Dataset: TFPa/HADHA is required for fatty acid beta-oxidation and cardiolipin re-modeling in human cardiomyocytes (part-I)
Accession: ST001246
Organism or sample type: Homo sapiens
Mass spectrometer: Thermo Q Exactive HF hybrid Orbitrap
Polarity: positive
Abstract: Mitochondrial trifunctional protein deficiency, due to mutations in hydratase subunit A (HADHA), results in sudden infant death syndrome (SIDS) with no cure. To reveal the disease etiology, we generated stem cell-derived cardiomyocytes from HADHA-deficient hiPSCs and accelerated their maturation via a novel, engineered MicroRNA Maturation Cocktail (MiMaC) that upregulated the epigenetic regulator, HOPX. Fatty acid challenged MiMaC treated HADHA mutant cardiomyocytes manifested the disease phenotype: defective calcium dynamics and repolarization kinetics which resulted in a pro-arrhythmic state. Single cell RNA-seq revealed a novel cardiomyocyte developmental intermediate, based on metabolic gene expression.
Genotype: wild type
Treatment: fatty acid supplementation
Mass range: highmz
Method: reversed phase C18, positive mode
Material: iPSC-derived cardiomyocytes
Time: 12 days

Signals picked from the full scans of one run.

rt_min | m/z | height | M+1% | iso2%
9.55 | 1403.986 | 5.6e4 | - | -
9.55 | 1568.924 | 5.5e4 | 100 | -
9.55 | 1607.393 | 5.2e4 | 110 | -
9.55 | 1471.249 | 5.2e4 | 87 | -
9.55 | 1557.928 | 5.2e4 | - | -
9.55 | 1641.893 | 5.1e4 | 82 | -
9.55 | 1569.951 | 4.8e4 | - | -
9.55 | 1577.409 | 4.7e4 | - | -
9.55 | 1646.384 | 4.7e4 | 97 | 86
9.55 | 1487.986 | 4.6e4 | - | -
9.55 | 1476.204 | 4.3e4 | 73 | -
9.55 | 1596.398 | 4.2e4 | 83 | -
9.55 | 1696.335 | 3.9e4 | 210 | -
9.55 | 1525.426 | 3.8e4 | 136 | -
9.55 | 1677.369 | 3.7e4 | - | -
9.55 | 1667.358 | 3.6e4 | 115 | -
9.56 | 1562.444 | 1.3e5 | - | -
9.56 | 1559.438 | 5.2e4 | 136 | -
9.56 | 1589.416 | 5.1e4 | 93 | -
9.56 | 1542.116 | 5.0e4 | 56 | -
9.56 | 1649.889 | 4.8e4 | 157 | -
9.56 | 1630.403 | 4.1e4 | - | -
9.56 | 1511.483 | 3.6e5 | - | -
9.56 | 1592.923 | 1.2e5 | - | -
9.56 | 1454.219 | 5.0e4 | 101 | -
9.56 | 1651.891 | 4.6e4 | - | -
9.56 | 1678.857 | 4.4e4 | 103 | -
9.56 | 1528.932 | 4.3e4 | 129 | -
9.57 | 1530.947 | 6.3e4 | 106 | -
9.57 | 1680.858 | 5.4e4 | - | -
9.57 | 1561.941 | 1.1e5 | - | -
9.57 | 1563.951 | 9.5e4 | - | -
9.57 | 1688.894 | 4.6e4 | - | -
9.57 | 1538.435 | 4.4e4 | 146 | -
9.57 | 1501.485 | 3.7e4 | - | -
9.58 | 1593.432 | 8.3e4 | 63 | -
9.58 | 1551.443 | 7.7e4 | - | -
9.58 | 1646.911 | 7.2e4 | - | -
9.58 | 1558.932 | 5.0e4 | - | -
9.58 | 1650.881 | 4.8e4 | 105 | -
9.58 | 1567.913 | 4.2e4 | 118 | -
9.58 | 1704.859 | 3.8e4 | 108 | 81
9.58 | 1677.851 | 3.8e4 | 107 | -
9.58 | 1598.913 | 6.8e4 | 96 | 76
9.58 | 1633.408 | 4.6e4 | - | -
9.58 | 1560.437 | 4.3e4 | - | -
9.58 | 1556.924 | 4.3e4 | - | -
9.58 | 1610.400 | 3.8e4 | - | -
9.58 | 1522.475 | 3.7e5 | 135 | -
9.58 | 1547.981 | 3.5e5 | - | -
9.58 | 1510.979 | 2.7e5 | 111 | 39
9.58 | 1603.931 | 2.6e5 | 121 | -
9.58 | 1532.964 | 2.3e5 | 137 | -
9.58 | 1524.492 | 2.2e5 | - | -
9.58 | 1512.488 | 2.2e5 | - | -
9.58 | 1562.947 | 2.0e5 | - | -
9.58 | 1606.938 | 1.5e5 | - | -
9.58 | 1661.886 | 1.4e5 | 99 | 107
9.58 | 1591.923 | 1.3e5 | - | -
9.58 | 1563.447 | 1.2e5 | 48 | -
9.58 | 1501.068 | 1.2e5 | - | -
9.58 | 1203.334 | 8.9e4 | 104 | 75
9.58 | 1530.456 | 8.2e4 | - | -
9.58 | 1618.921 | 7.9e4 | - | -
9.58 | 1202.334 | 7.0e4 | - | -
9.58 | 1582.932 | 7.0e4 | - | -
9.58 | 1596.891 | 7.0e4 | - | -
9.58 | 1723.848 | 6.0e4 | - | -
9.58 | 1634.916 | 6.0e4 | - | -
9.58 | 1622.406 | 6.0e4 | 101 | -
9.58 | 1567.127 | 5.2e4 | 105 | -
9.58 | 1623.909 | 5.1e4 | - | -
9.58 | 1581.431 | 5.1e4 | - | -
9.58 | 1648.892 | 4.8e4 | - | -
9.58 | 1631.399 | 4.5e4 | - | -
9.58 | 1584.933 | 4.3e4 | - | -
9.58 | 1527.445 | 4.0e4 | 111 | 101
9.58 | 1571.436 | 3.9e4 | 95 | -
9.58 | 1614.960 | 3.9e4 | - | -
9.58 | 1497.270 | 3.8e4 | 91 | -
9.58 | 1539.444 | 3.8e4 | - | -
9.58 | 1480.239 | 3.8e4 | 105 | -
9.59 | 1535.483 | 1.9e5 | - | -
9.59 | 1547.481 | 1.1e5 | 58 | -
9.59 | 1605.433 | 8.3e4 | 70 | -
9.59 | 1552.449 | 5.0e4 | - | -
9.59 | 1603.418 | 4.6e4 | - | -
9.59 | 1663.392 | 4.5e4 | - | -
9.59 | 1617.417 | 3.7e4 | - | -
9.59 | 1587.939 | 6.4e4 | - | -
9.59 | 1481.128 | 3.8e4 | - | -
9.60 | 1542.962 | 5.7e4 | - | -
9.60 | 1635.410 | 5.1e4 | 55 | -
9.60 | 1666.901 | 5.0e4 | 69 | 54
9.60 | 1543.462 | 5.0e4 | 81 | -
9.60 | 1632.397 | 4.1e4 | - | -
9.60 | 1745.858 | 3.9e4 | - | -
9.60 | 1605.936 | 2.5e5 | - | -
9.60 | 1534.978 | 1.9e5 | 92 | -
9.60 | 1546.476 | 1.7e5 | - | -
9.60 | 1548.992 | 1.5e5 | - | -
9.60 | 1536.488 | 1.4e5 | - | -
9.60 | 1525.498 | 1.1e5 | - | -
9.60 | 1539.954 | 8.9e4 | 98 | 71
9.60 | 1590.919 | 7.6e4 | - | -
9.60 | 1513.494 | 6.0e4 | - | -
9.60 | 1647.912 | 5.5e4 | - | -
9.60 | 1574.948 | 5.4e4 | 162 | -
9.60 | 1601.419 | 4.8e4 | 85 | -
9.60 | 1724.851 | 4.1e4 | - | -
9.60 | 1526.082 | 8.0e4 | 27 | -
9.60 | 1607.938 | 6.9e4 | - | -
9.60 | 1633.910 | 5.5e4 | 123 | -
9.60 | 1664.391 | 4.6e4 | 225 | -
9.60 | 1728.430 | 4.0e4 | - | -
9.60 | 1645.919 | 3.8e4 | - | -
9.61 | 1617.442 | 4.4e4 | - | -
9.61 | 1748.867 | 4.1e4 | - | -
9.62 | 1548.496 | 7.9e4 | - | -
9.62 | 1692.883 | 3.9e4 | - | -
9.62 | 1643.924 | 3.8e4 | - | -
9.62 | 1551.015 | 2.2e5 | 49 | -
9.62 | 1537.502 | 8.1e4 | - | -
9.62 | 1604.431 | 6.8e4 | - | -
9.62 | 1632.954 | 6.3e4 | - | -
9.62 | 1559.982 | 5.8e4 | - | -
9.62 | 1587.960 | 5.4e4 | 133 | -
9.62 | 1780.462 | 5.2e4 | 122 | 73
9.62 | 1589.461 | 5.1e4 | - | -
9.62 | 1676.393 | 5.0e4 | - | -
9.62 | 1754.449 | 4.5e4 | - | -
9.62 | 1780.806 | 4.3e4 | - | -
9.62 | 1623.922 | 4.3e4 | - | -
9.63 | 1687.909 | 5.6e4 | - | -
9.63 | 1650.891 | 4.1e4 | - | -
9.63 | 1560.476 | 4.0e4 | - | -
9.63 | 1647.422 | 3.9e4 | - | -
9.64 | 1550.009 | 2.8e5 | - | -
9.64 | 1572.998 | 1.6e5 | - | -
9.64 | 1721.849 | 9.2e4 | 90 | -
9.64 | 1690.910 | 7.0e4 | 64 | -
9.64 | 1558.978 | 6.7e4 | 96 | -
9.64 | 1629.954 | 6.3e4 | - | -
9.64 | 1537.999 | 6.3e4 | - | -
9.64 | 1618.439 | 5.3e4 | - | -
9.64 | 1755.450 | 4.8e4 | 72 | -
9.64 | 1703.410 | 4.8e4 | - | -
9.64 | 1747.868 | 4.7e4 | - | -
9.64 | 1549.492 | 4.1e4 | - | -
9.64 | 1588.463 | 4.2e4 | - | -
9.65 | 1630.956 | 1.1e5 | 85 | -
9.65 | 1571.994 | 1.6e5 | - | -
9.65 | 1688.913 | 7.3e4 | 99 | -
9.65 | 1779.805 | 4.8e4 | - | -
9.65 | 1781.804 | 3.9e4 | - | -
9.66 | 1574.002 | 7.3e4 | - | -
9.82 | 1447.957 | 4.6e4 | - | -
9.82 | 1448.961 | 4.4e4 | - | -
9.83 | 1469.940 | 3.7e4 | - | -
9.83 | 1652.403 | 4.4e4 | 110 | -
9.83 | 1471.956 | 4.0e4 | - | -
9.83 | 1496.960 | 9.9e4 | - | -
9.84 | 1554.919 | 3.9e4 | - | -
9.85 | 1425.979 | 1.0e5 | - | -
9.85 | 1553.915 | 4.3e4 | - | -
9.85 | 1474.977 | 1.2e5 | - | -
9.85 | 1678.418 | 9.8e4 | - | -
9.85 | 1426.983 | 8.3e4 | - | -
9.86 | 1495.957 | 1.3e5 | - | -
9.86 | 1754.450 | 7.1e4 | 120 | -
9.87 | 1806.480 | 3.3e5 | 131 | 86
9.87 | 1430.013 | 3.1e5 | 90 | 42
9.87 | 1447.040 | 3.1e5 | 78 | 38
9.87 | 1451.995 | 2.8e5 | 88 | -
9.87 | 1499.988 | 2.6e5 | 95 | -
9.87 | 1832.496 | 2.4e5 | 129 | 80
9.87 | 1780.465 | 2.2e5 | 131 | 83
9.87 | 1679.422 | 1.2e5 | - | -
9.87 | 1403.998 | 1.2e5 | 86 | 44
9.87 | 1421.024 | 1.0e5 | 83 | 37
9.87 | 1858.511 | 8.1e4 | 118 | 81
9.87 | 1579.932 | 7.7e4 | 98 | 87
9.87 | 1637.887 | 4.4e4 | 89 | 94
9.88 | 1522.976 | 1.9e5 | - | -
9.89 | 1521.973 | 2.2e5 | - | -
9.89 | 1704.433 | 1.9e5 | 111 | -
9.89 | 1476.068 | 6.4e4 | - | -
9.90 | 1475.062 | 2.6e5 | - | -
9.90 | 1730.449 | 2.6e5 | 125 | -
9.90 | 1506.035 | 2.1e5 | - | -
9.90 | 1459.039 | 9.0e4 | - | -
9.90 | 1605.948 | 6.3e4 | 115 | -
9.91 | 1504.025 | 3.6e5 | 88 | -
9.91 | 1526.004 | 2.1e5 | 85 | -
9.91 | 1756.465 | 1.7e5 | 118 | -
9.91 | 1547.990 | 1.5e5 | - | -
9.91 | 1628.402 | 9.4e4 | 110 | 65
9.91 | 1549.999 | 8.1e4 | - | -
9.91 | 1276.356 | 6.5e4 | - | -
9.91 | 1502.086 | 4.6e4 | - | -
